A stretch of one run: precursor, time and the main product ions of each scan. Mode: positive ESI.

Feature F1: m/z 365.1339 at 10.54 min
90.9770(14)
158.9648(15)
160.9705(1)
226.9528(19)
227.9540(1)
243.0963(2)
363.2460(2)
365.1360(100)

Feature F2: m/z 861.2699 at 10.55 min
87.0444(3)
90.9764(2)
158.9610(2)
226.9500(12)
233.0870(2)
247.8375(3)
337.1075(2)
362.9339(5)
554.8907(2)
556.8613(2)
793.5505(2)
800.9152(2)
803.5596(2)
813.2539(2)
836.5655(2)
853.5879(2)
857.8463(2)
858.5676(3)
859.0853(3)
859.5595(2)
859.6060(4)
861.2670(100)

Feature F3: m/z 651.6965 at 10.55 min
115.0743(5)
158.9633(6)
226.9515(6)
337.1058(100)
338.1079(25)
362.9174(5)
366.2472(4)
379.9153(6)
447.9095(4)
474.3410(5)
648.4468(12)
648.7621(8)
649.4403(12)
651.6955(66)

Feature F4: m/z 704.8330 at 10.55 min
90.9771(16)
158.9652(35)
186.1269(6)
226.9521(100)
233.1800(7)
294.9364(12)
331.2290(7)
331.7355(6)
362.9284(28)
365.1382(14)
389.2535(7)
430.9150(45)
431.9187(7)
438.2966(6)
447.2967(10)
498.9066(18)
561.3622(9)
566.8858(24)
680.4872(5)

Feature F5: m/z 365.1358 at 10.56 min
90.9774(10)
158.9633(15)
226.9516(19)
227.9534(1)
363.2466(1)
365.1357(100)

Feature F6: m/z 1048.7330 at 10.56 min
87.0438(5)
158.9621(6)
226.9507(27)
337.1062(6)
362.9276(9)
679.4585(5)
702.8389(4)
845.8116(4)
918.7822(4)
966.0049(5)
1017.6672(4)
1024.2173(4)
1044.7206(4)
1045.2458(5)
1045.7501(4)
1045.8108(4)
1046.1046(4)
1046.7131(49)
1046.8657(4)
1046.8976(5)
1047.2024(47)
1048.7329(100)

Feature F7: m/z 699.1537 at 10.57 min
81.0318(11)
90.9781(8)
158.9629(16)
226.9507(100)
227.9564(8)
233.1759(12)
244.1714(9)
247.8263(8)
306.2044(8)
362.9211(20)
389.2494(7)
409.2695(8)
430.9112(37)
438.2946(13)
496.3263(7)
498.9018(8)
680.4650(13)
680.7191(9)
681.2186(8)
695.4882(11)
696.8142(10)
697.4801(7)

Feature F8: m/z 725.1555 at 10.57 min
200.9494(4)
226.9489(16)
420.8779(7)
565.8751(5)
683.2047(4)
685.3521(6)
685.4342(100)
686.4362(33)
687.4427(7)
705.4755(9)
705.7977(5)
706.1453(39)
706.4828(44)
706.8172(45)
707.1448(13)
721.4993(5)

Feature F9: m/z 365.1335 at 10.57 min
90.9762(13)
158.9639(16)
161.0158(1)
226.9514(19)
227.9550(2)
243.1007(1)
363.1548(1)
363.1815(1)
363.2454(1)
365.1360(100)

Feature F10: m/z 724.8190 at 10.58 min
158.9612(7)
216.8695(7)
226.9486(11)
316.1983(6)
337.1078(6)
393.2408(5)
488.8798(6)
512.4456(6)
684.9871(6)
685.4368(100)
686.4356(40)
687.4490(13)
705.4705(13)
705.8098(7)
706.1531(55)
706.4873(57)
706.8224(39)
721.4677(7)
721.5208(6)
722.4899(7)
723.2617(6)
724.8193(43)

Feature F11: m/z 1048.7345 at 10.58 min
216.9243(3)
226.9519(16)
298.9620(3)
362.9251(6)
363.9193(3)
430.8952(3)
502.9388(3)
504.9163(3)
537.4910(3)
537.6552(3)
566.8955(3)
769.8994(3)
772.8522(3)
922.6650(3)
1023.7124(4)
1024.1993(5)
1045.2412(4)
1045.7639(6)
1046.7019(32)
1046.8719(5)
1047.2089(47)
1048.7341(100)

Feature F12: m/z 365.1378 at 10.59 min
89.9391(1)
90.9769(10)
116.8402(1)
158.9635(13)
163.0767(1)
226.9505(17)
227.9564(2)
228.9617(1)
315.8976(1)
363.2372(3)
365.1359(100)

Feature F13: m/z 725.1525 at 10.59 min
226.9489(11)
337.1084(4)
359.1864(4)
488.8730(5)
657.3561(4)
681.4665(5)
685.4354(100)
686.4362(42)
687.4482(10)
705.4645(6)
705.8073(9)
705.9955(5)
706.1465(28)
706.4796(72)
706.8195(39)
707.1467(15)
707.4756(7)
709.7359(6)
722.4710(5)
722.5161(8)
723.4913(6)
725.1491(82)

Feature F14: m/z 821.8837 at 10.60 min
90.9778(10)
158.9643(8)
161.1083(7)
226.9516(58)
294.9550(6)
366.8963(6)
430.9174(15)
515.8932(14)
599.2358(8)
617.9030(7)
706.1530(8)
706.4945(9)
761.7612(7)
801.5512(6)
802.8839(31)
803.2253(17)
803.8886(10)
818.5634(7)
819.6474(6)
819.8796(14)
820.2430(9)
821.8819(100)

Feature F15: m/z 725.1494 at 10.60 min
226.9501(12)
337.0981(9)
420.8882(6)
430.9138(5)
685.4327(100)
686.4356(44)
687.4464(7)
706.1498(43)
706.4867(82)
706.8137(42)
707.1479(13)
707.1896(6)
709.4666(5)
709.7366(9)
722.5047(4)
722.6597(6)
723.1591(7)
723.4756(6)
723.5139(5)
725.1519(83)

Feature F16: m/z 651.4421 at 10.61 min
90.9790(5)
226.9503(9)
337.1029(100)
338.1078(30)
648.4313(10)
649.1180(6)
649.4364(6)
651.4438(46)

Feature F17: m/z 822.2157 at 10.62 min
216.9188(15)
226.9509(65)
351.7301(9)
362.9233(14)
387.0897(7)
447.9158(10)
498.9051(8)
589.9643(7)
622.9899(10)
687.1216(8)
706.1490(9)
778.5175(8)
785.5135(16)
797.5574(11)
801.4067(8)
803.2227(13)
803.5598(14)
804.9749(8)
819.8950(12)
820.2247(9)
820.5552(34)
822.2225(100)

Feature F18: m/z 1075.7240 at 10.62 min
117.0972(8)
158.9665(18)
226.9507(100)
243.9420(8)
294.9433(10)
362.9251(33)
391.9521(9)
392.8775(11)
397.0360(8)
430.9089(21)
472.9675(8)
595.4753(8)
770.8681(7)
838.8339(11)
906.8369(16)
1024.6855(13)
1046.6982(8)
1047.7263(24)
1048.2535(8)
1052.7129(9)
1073.0869(7)
1075.7189(94)

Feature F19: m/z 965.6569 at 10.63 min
226.9518(100)
249.9462(11)
294.9404(10)
352.8010(12)
362.9222(35)
420.8833(16)
422.8889(12)
430.9184(11)
472.9479(11)
498.9111(12)
556.8471(13)
692.8335(10)
760.8266(12)
832.1009(12)
848.3629(10)
907.6204(11)
932.6549(10)
950.2171(10)
961.6586(17)
961.7495(13)
963.6536(15)
965.6447(56)

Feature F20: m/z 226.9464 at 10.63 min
90.9766(100)
158.9630(35)

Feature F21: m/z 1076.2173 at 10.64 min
158.9634(8)
226.9523(44)
362.9297(6)
430.9159(18)
461.0126(4)
498.8989(4)
566.8776(9)
702.8655(7)
770.8484(6)
838.8418(4)
906.8434(7)
988.6811(4)
1006.7626(4)
1048.5260(4)
1052.7123(7)
1052.9489(4)
1053.2341(9)
1056.3580(4)
1072.8490(4)
1073.2533(5)
1073.7574(5)
1076.2192(100)

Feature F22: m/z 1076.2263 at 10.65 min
158.9663(7)
202.0046(4)
226.9510(37)
255.1681(4)
270.9727(5)
298.9705(4)
311.0538(4)
362.9285(17)
430.9146(14)
498.9024(5)
566.8816(6)
770.8460(10)
838.8350(6)
951.2399(4)
981.6603(4)
1012.9062(4)
1032.7153(3)
1048.2117(5)
1053.1940(4)
1072.1256(3)
1073.7185(4)
1076.2306(100)

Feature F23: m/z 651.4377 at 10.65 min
90.9765(6)
158.9627(7)
226.9530(14)
243.9413(5)
337.1042(100)
338.1094(21)
362.9210(8)
648.4432(18)
648.7755(5)
649.1085(5)
649.4122(10)
651.4453(29)

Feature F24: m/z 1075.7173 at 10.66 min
226.9491(48)
337.0937(5)
362.9262(16)
430.9082(21)
498.9099(7)
566.8857(6)
634.8937(7)
702.8751(9)
770.8479(14)
838.8404(6)
906.8323(9)
939.7921(6)
974.7993(5)
1008.8354(5)
1046.7030(7)
1047.2045(7)
1047.7075(9)
1048.2356(9)
1052.4728(5)
1072.0546(5)
1073.7349(11)
1075.7218(100)

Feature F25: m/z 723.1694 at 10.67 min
158.9651(11)
226.9498(33)
345.2267(8)
685.4355(100)
686.4321(28)
687.4266(10)
705.4540(10)
705.7939(11)
706.4753(9)
710.2470(9)
719.4807(13)
719.5280(8)
720.1683(10)
720.4889(11)
720.7532(8)
720.8978(10)
720.9429(13)
721.3806(10)
721.4782(22)
721.6407(10)
723.1662(14)

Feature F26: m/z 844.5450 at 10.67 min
87.0426(14)
158.9646(45)
200.9562(16)
226.9517(100)
231.0677(16)
296.9924(16)
298.9736(38)
638.8514(18)
783.1629(14)
814.5406(16)
821.5328(29)
821.5865(18)
821.8849(27)
822.2097(23)
822.2625(15)
822.5450(20)
822.6172(13)
822.8682(26)
828.7386(14)
840.8926(20)
841.2191(17)
841.9155(21)

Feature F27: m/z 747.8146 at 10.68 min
90.9762(10)
158.9607(19)
226.9489(24)
336.9274(8)
362.9352(9)
430.9145(15)
437.2010(8)
706.5046(9)
709.3817(16)
711.3687(11)
724.8104(74)
725.1461(100)
725.4814(67)
725.8254(53)
726.1659(39)
744.1574(18)
744.5004(37)
744.8334(28)
745.1664(17)
745.5176(16)
745.6533(9)
745.9030(9)

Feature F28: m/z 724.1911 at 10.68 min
158.9655(6)
226.9297(6)
226.9470(9)
337.1063(6)
420.8752(7)
524.8377(7)
669.9694(6)
677.4015(8)
685.4320(100)
685.6723(6)
686.4391(42)
687.4423(15)
706.1505(12)
706.4839(13)
706.8313(10)
709.4853(8)
709.8066(7)
721.1484(9)
721.5027(9)
721.6012(8)

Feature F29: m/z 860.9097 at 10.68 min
158.9626(75)
226.9533(80)
243.9405(48)
243.9697(39)
362.9355(100)
388.2455(29)
430.9206(52)
547.4135(33)
611.4147(29)
721.8881(30)
802.8823(33)
803.2291(52)
818.6631(30)
832.1755(30)
834.0396(31)
841.2413(30)
851.9847(30)
856.9882(31)
858.0168(43)
858.0584(46)
858.5953(34)
858.9189(40)

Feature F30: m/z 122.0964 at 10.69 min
82.0620(2)
122.0959(100)

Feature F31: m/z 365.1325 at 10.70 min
90.9774(13)
105.0321(1)
158.9631(16)
159.9674(1)
160.9763(1)
162.9953(1)
163.0737(1)
184.8933(1)
226.9521(13)
227.9579(2)
228.9542(1)
243.1089(1)
296.0026(1)
363.1776(1)
363.2250(1)
363.2600(1)
365.1350(100)

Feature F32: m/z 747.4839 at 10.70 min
158.9657(24)
226.9505(24)
362.9320(11)
437.1963(13)
676.6580(11)
705.7894(10)
706.4863(16)
709.3782(14)
724.8145(73)
725.1495(100)
725.4875(85)
725.8220(57)
726.1660(44)
726.8402(16)
727.7329(9)
744.1647(20)
744.4982(56)
744.8062(14)
745.1508(11)
745.2161(20)
745.5007(11)
747.4860(23)

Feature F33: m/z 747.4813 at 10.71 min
90.9751(11)
135.0019(12)
200.9489(17)
226.9498(37)
336.9267(18)
362.9327(14)
430.9149(16)
472.9178(11)
608.8954(9)
709.3829(18)
710.3860(13)
724.8144(60)
725.1552(40)
725.4942(100)
725.8234(57)
726.1514(44)
726.4932(25)
744.1741(17)
744.4940(25)
744.8337(39)
745.1617(11)
747.4858(37)

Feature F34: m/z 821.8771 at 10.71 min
158.9634(37)
165.0979(12)
216.9220(15)
226.9500(59)
243.9391(16)
276.9406(14)
345.1848(12)
503.3230(14)
640.9341(13)
712.4728(13)
785.5439(13)
786.5366(21)
790.2778(16)
802.8854(27)
803.2137(24)
803.5598(15)
805.5240(17)
814.7988(13)
818.5393(23)
819.0471(12)
820.2241(16)
821.8799(100)

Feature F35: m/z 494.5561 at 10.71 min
90.9775(80)
97.1045(9)
158.9650(43)
159.9750(5)
187.0346(7)
226.9525(100)
233.0326(7)
242.2866(16)
270.2741(7)
271.3164(6)
273.0448(6)
294.9390(12)
357.0133(7)
362.9348(15)
406.9761(8)
415.9757(6)
428.0081(6)
449.3151(8)
451.9795(7)
486.3229(8)
491.3078(13)
492.5509(22)

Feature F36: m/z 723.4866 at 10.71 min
90.9779(11)
158.9611(11)
226.9484(17)
248.1669(8)
447.9077(10)
647.4019(7)
685.4372(100)
686.4344(28)
687.4457(11)
706.1478(10)
709.4744(8)
709.8108(7)
710.1528(13)
716.9451(9)
720.2020(8)
720.8220(9)
721.4818(17)

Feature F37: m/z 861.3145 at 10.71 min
158.9732(23)
161.0226(23)
216.9191(49)
226.9519(100)
364.2509(33)
405.2751(27)
472.9010(25)
514.2767(25)
538.7597(25)
613.8810(23)
734.1014(27)
826.5430(23)
841.2433(26)
842.5504(23)
849.5703(23)
851.1542(25)
858.0775(24)
858.5514(25)
858.6716(28)
859.2670(45)
859.6107(27)
859.7047(32)

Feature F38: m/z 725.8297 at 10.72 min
226.9527(6)
362.9198(2)
389.2600(2)
685.4380(32)
686.4388(12)
687.4460(5)
705.4656(2)
705.7990(2)
706.1455(6)
706.4857(8)
706.8144(2)
707.1597(2)
707.4855(2)
710.1476(2)
723.1548(4)
723.4896(7)
723.6124(3)
723.8439(3)
723.9924(9)
724.1704(4)
724.2548(8)
725.8287(100)

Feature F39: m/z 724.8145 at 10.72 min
158.9601(3)
226.9538(6)
243.1817(3)
329.1900(4)
644.4886(3)
685.4353(44)
686.4355(15)
687.4418(5)
705.7856(3)
706.1340(4)
706.8287(6)
720.5442(3)
721.0927(3)
721.5002(4)
722.0688(3)
723.1570(3)
724.8190(100)

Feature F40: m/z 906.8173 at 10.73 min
158.9639(28)
226.9511(100)
242.2857(7)
298.9758(8)
362.9303(15)
430.9148(28)
498.9024(16)
566.8887(16)
567.8889(7)
634.8759(22)
702.8555(14)
861.2791(7)
861.6144(6)
872.5688(9)
873.6211(7)
880.2823(7)
880.5839(7)
884.9805(6)
902.6106(10)
903.0953(12)
903.5970(9)
904.7297(6)

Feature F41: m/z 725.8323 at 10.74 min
226.9492(3)
337.1084(2)
447.2979(2)
685.4335(26)
686.4365(12)
687.4414(5)
689.4362(3)
706.1442(9)
706.4796(6)
706.8190(4)
707.1529(3)
709.7339(2)
722.4633(2)
723.4904(3)
723.7410(3)
723.8245(3)
723.9917(5)
724.1765(4)
724.2506(7)
725.8318(100)

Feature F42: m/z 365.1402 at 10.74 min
90.9766(20)
158.9374(1)
158.9641(17)
162.9973(1)
226.9497(21)
227.9573(2)
363.2381(1)
365.1357(100)

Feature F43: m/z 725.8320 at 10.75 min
81.0309(3)
87.0444(3)
226.9512(3)
313.1985(2)
685.4368(22)
686.4345(9)
687.4302(1)
702.4727(1)
705.8049(2)
706.1521(4)
706.4827(4)
706.8190(3)
709.9826(4)
720.1033(1)
722.4818(1)
722.5196(1)
723.5228(2)
723.8137(3)
723.9966(5)
724.1750(2)
724.2523(11)
725.8312(100)

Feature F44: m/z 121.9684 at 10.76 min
121.0541(3)
121.0871(5)
121.9657(100)
122.0966(69)

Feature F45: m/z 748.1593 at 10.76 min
158.9626(26)
226.9533(52)
362.9286(21)
437.1892(15)
689.9039(17)
701.4698(19)
706.4935(14)
709.3798(19)
724.8139(48)
725.1150(22)
725.1606(46)
725.4991(99)
725.8337(100)
726.1721(92)
726.4946(32)
726.8298(25)
744.1790(17)
744.4987(44)
744.8423(41)
745.1343(18)
745.5045(20)
745.8366(14)

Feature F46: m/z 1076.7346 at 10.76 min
158.9632(9)
200.9388(6)
226.9513(86)
237.1193(6)
329.2460(8)
337.1131(7)
362.9252(34)
430.9120(32)
469.9213(7)
516.3492(6)
566.8939(8)
770.8480(14)
776.9379(6)
906.8381(7)
1052.7195(13)
1053.2197(13)
1053.4156(6)
1053.7010(9)
1054.2362(6)
1074.4421(6)
1074.7303(14)
1076.7301(100)

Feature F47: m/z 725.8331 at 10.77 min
226.9515(3)
268.9676(1)
352.9019(1)
362.9279(2)
685.4310(19)
686.4349(8)
687.4705(2)
688.4496(2)
705.4680(2)
706.1393(4)
706.4880(2)
707.1694(1)
709.7360(2)
718.5058(2)
722.5339(1)
723.1651(3)
723.5009(2)
723.8372(3)
723.9894(3)
724.1758(1)
724.2503(9)
725.8281(100)

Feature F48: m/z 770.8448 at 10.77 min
158.9613(17)
159.9725(5)
162.9982(5)
226.9510(100)
227.9570(7)
315.2076(5)
362.9265(27)
430.9171(43)
469.9144(5)
498.8985(39)
566.8824(15)
634.8821(15)
724.0048(5)
724.8337(6)
725.4833(10)
725.8330(9)
726.1622(9)
759.0889(5)
768.1028(6)
768.5286(10)
768.8530(10)
769.2065(6)

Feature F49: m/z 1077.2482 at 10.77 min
158.9611(6)
216.9151(5)
226.9509(70)
228.0480(5)
298.9768(9)
362.9230(13)
430.9146(26)
498.9047(7)
566.8834(5)
606.9872(6)
770.8464(6)
940.1213(6)
940.8102(5)
1014.9146(6)
1048.2208(12)
1052.7330(6)
1053.1923(6)
1053.6951(5)
1075.2590(6)
1075.5907(10)
1075.7217(92)
1077.2518(100)

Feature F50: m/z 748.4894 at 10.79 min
90.9775(14)
200.9505(11)
226.9512(32)
243.9444(11)
362.9234(14)
474.9394(11)
615.5765(15)
709.3717(11)
710.3892(12)
724.8198(43)
725.1547(61)
725.4943(87)
725.8328(100)
726.1693(75)
726.4807(40)
726.8330(27)
744.5101(12)
744.8335(23)
745.1735(27)
745.2681(11)
745.5098(15)
745.5476(14)

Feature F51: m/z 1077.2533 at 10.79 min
158.9687(6)
184.8969(5)
226.9502(40)
227.9637(5)
243.9412(6)
294.9300(6)
327.1503(5)
362.9262(15)
430.9153(20)
437.8867(6)
498.9005(10)
573.4052(5)
702.8683(6)
770.8489(8)
858.9464(6)
871.8566(5)
991.9413(8)
1052.6763(6)
1053.2399(7)
1053.7513(7)
1075.7292(95)
1077.2457(100)

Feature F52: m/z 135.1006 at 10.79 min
93.0585(14)
94.0784(10)
118.0584(13)
120.0767(26)
121.0875(100)
123.9649(22)

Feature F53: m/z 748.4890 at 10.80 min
216.9246(9)
226.9564(16)
355.9918(8)
430.9183(16)
709.3740(15)
710.3844(21)
724.7960(13)
725.1506(30)
725.4988(100)
725.8245(88)
726.1719(70)
726.5049(31)
726.8357(15)
728.5029(9)
738.9032(9)
744.5167(13)
744.8334(20)
745.1729(30)
745.4542(9)
745.5059(17)
746.9069(12)
748.4977(14)

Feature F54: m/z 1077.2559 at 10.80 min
148.9887(5)
158.9678(8)
175.1355(5)
226.9522(49)
227.9520(5)
243.9433(6)
294.9468(5)
337.1083(8)
362.9286(7)
430.9164(9)
447.9038(7)
498.9082(7)
702.8716(7)
741.8943(5)
770.8681(7)
839.3569(5)
1048.7418(7)
1053.2156(10)
1063.0211(5)
1074.7870(7)
1075.7203(49)
1077.2467(100)

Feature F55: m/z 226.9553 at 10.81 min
90.9771(100)
158.9639(44)

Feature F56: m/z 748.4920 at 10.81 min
132.9889(11)
226.9501(13)
430.9130(11)
615.5750(8)
701.4933(7)
706.1620(7)
724.8199(22)
725.1496(16)
725.4963(80)
725.8300(77)
725.9386(6)
726.0277(6)
726.1708(100)
726.4983(26)
726.8580(11)
731.0803(6)
744.4935(7)
744.8310(22)
745.1600(22)
745.8381(10)
746.5125(9)
748.4905(16)

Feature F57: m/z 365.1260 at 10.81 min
90.9770(100)
148.1064(4)
158.9640(64)
160.9723(4)
184.8880(4)
226.9511(97)
227.9515(9)
228.9578(7)
298.9699(4)
319.2403(4)
363.2440(7)

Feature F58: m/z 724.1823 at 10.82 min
90.9761(10)
157.1227(7)
216.9216(12)
226.9532(9)
293.2021(6)
315.1965(6)
476.0214(7)
545.3724(6)
603.4189(9)
623.8560(6)
661.7380(6)
677.4538(6)
685.4338(100)
686.4437(34)
687.4387(7)
706.1887(6)
709.4753(9)
720.4898(6)
721.4679(8)
721.5105(6)

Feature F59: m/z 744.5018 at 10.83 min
150.1285(13)
200.9538(11)
226.9510(42)
243.9468(8)
270.9752(10)
362.9308(11)
394.7393(6)
423.0624(8)
430.9089(10)
563.9222(11)
724.2493(9)
724.8112(22)
725.1417(12)
725.4959(87)
725.8336(100)
726.1711(84)
726.4963(22)
740.6060(9)
741.4987(12)
742.5062(8)
742.9879(7)
744.4990(98)

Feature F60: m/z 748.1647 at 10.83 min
158.9636(16)
226.9552(20)
430.9211(9)
615.5878(7)
709.3811(9)
710.3801(6)
711.3964(9)
724.5193(6)
724.8181(10)
725.1576(10)
725.4967(67)
725.8312(100)
725.9075(7)
726.1663(56)
726.5026(19)
726.8264(17)
744.1587(15)
744.5024(46)
744.8163(32)
745.1674(26)
745.5135(8)
746.4980(13)

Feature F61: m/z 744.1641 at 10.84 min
90.9765(8)
151.1302(8)
158.9586(12)
226.9538(43)
336.9271(12)
362.9230(20)
430.9228(13)
447.9135(13)
537.9140(10)
540.8857(12)
684.2276(10)
724.8152(25)
725.1451(18)
725.4941(100)
725.8303(92)
726.1742(47)
726.5032(14)
726.8380(12)
740.8274(8)
741.4985(21)
741.9863(15)
744.1581(88)

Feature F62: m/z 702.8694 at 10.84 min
90.9780(9)
158.9644(42)
226.9505(100)
294.9338(6)
337.1073(5)
362.9264(25)
365.1344(10)
430.9130(59)
431.9100(6)
432.9187(6)
498.9048(18)
499.9223(4)
566.8922(10)
635.0475(4)
669.4330(5)
698.9514(11)
699.3774(7)
699.4562(10)
699.6419(5)
699.9905(5)
700.4644(6)

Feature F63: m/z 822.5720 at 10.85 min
139.0730(8)
158.9658(8)
216.9265(9)
226.9507(19)
244.1588(7)
314.2256(8)
351.2336(7)
385.2437(10)
512.6693(12)
587.5454(7)
615.5760(15)
617.5992(8)
735.4921(10)
763.4799(8)
786.0146(10)
794.9370(12)
802.2505(9)
802.5411(8)
803.6791(8)
820.5633(23)
820.8025(7)
822.5614(100)

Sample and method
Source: Homo sapiens
Acquired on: maXis
Preparation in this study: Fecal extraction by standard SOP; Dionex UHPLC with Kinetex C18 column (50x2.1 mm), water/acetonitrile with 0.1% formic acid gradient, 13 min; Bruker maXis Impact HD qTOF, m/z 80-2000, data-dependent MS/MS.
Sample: material: feces
Title: Danone fermentation study
